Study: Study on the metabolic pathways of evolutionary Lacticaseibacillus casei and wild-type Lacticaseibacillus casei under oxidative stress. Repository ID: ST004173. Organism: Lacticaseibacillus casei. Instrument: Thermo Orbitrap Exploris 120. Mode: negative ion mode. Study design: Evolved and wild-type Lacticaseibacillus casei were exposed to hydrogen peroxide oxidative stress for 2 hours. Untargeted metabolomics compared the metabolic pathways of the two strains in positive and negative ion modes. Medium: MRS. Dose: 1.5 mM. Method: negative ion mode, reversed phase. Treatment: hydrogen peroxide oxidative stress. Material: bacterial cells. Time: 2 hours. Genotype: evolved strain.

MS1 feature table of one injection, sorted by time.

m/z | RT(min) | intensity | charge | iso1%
511.085 | 0.68 | 8.9e5 | - | -
156.925 | 0.68 | 8.9e5 | - | -
170.902 | 0.68 | 8.5e5 | - | -
151.025 | 0.68 | 8.1e5 | - | -
344.087 | 0.68 | 6.7e5 | - | -
256.060 | 0.68 | 6.6e5 | - | -
404.027 | 0.68 | 6.0e5 | - | -
325.045 | 0.68 | 5.4e5 | - | -
267.029 | 0.68 | 5.4e5 | - | -
148.025 | 0.68 | 5.1e5 | - | -
178.044 | 0.68 | 4.6e5 | - | -
372.083 | 0.68 | 3.0e6 | - | -
181.018 | 0.68 | 2.8e6 | - | -
174.077 | 0.68 | 2.5e6 | - | -
265.094 | 0.68 | 2.4e6 | - | -
256.130 | 0.68 | 2.3e6 | - | -
315.131 | 0.68 | 2.2e6 | - | -
285.083 | 0.68 | 1.8e6 | - | -
306.050 | 0.68 | 1.7e6 | - | -
293.069 | 0.68 | 1.4e6 | - | -
201.100 | 0.68 | 1.2e6 | - | -
371.098 | 0.68 | 9.9e5 | - | -
312.061 | 0.68 | 8.5e5 | - | -
330.870 | 0.68 | 8.5e5 | - | -
92.928 | 0.68 | 7.7e5 | - | -
215.104 | 0.68 | 7.5e5 | - | -
350.051 | 0.69 | 1.6e6 | - | -
471.115 | 0.69 | 1.2e6 | - | -
318.095 | 0.69 | 1.1e6 | - | -
159.041 | 0.69 | 1.1e6 | - | -
272.054 | 0.69 | 1.0e6 | - | -
264.073 | 0.69 | 1.0e6 | - | -
329.109 | 0.69 | 7.4e5 | - | -
526.120 | 0.69 | 6.7e5 | - | -
239.035 | 0.69 | 6.4e5 | - | -
336.051 | 0.69 | 6.4e5 | - | -
310.078 | 0.69 | 6.2e5 | - | -
194.997 | 0.69 | 6.0e5 | - | -
500.140 | 0.69 | 5.5e5 | - | -
177.004 | 0.69 | 5.4e5 | - | -
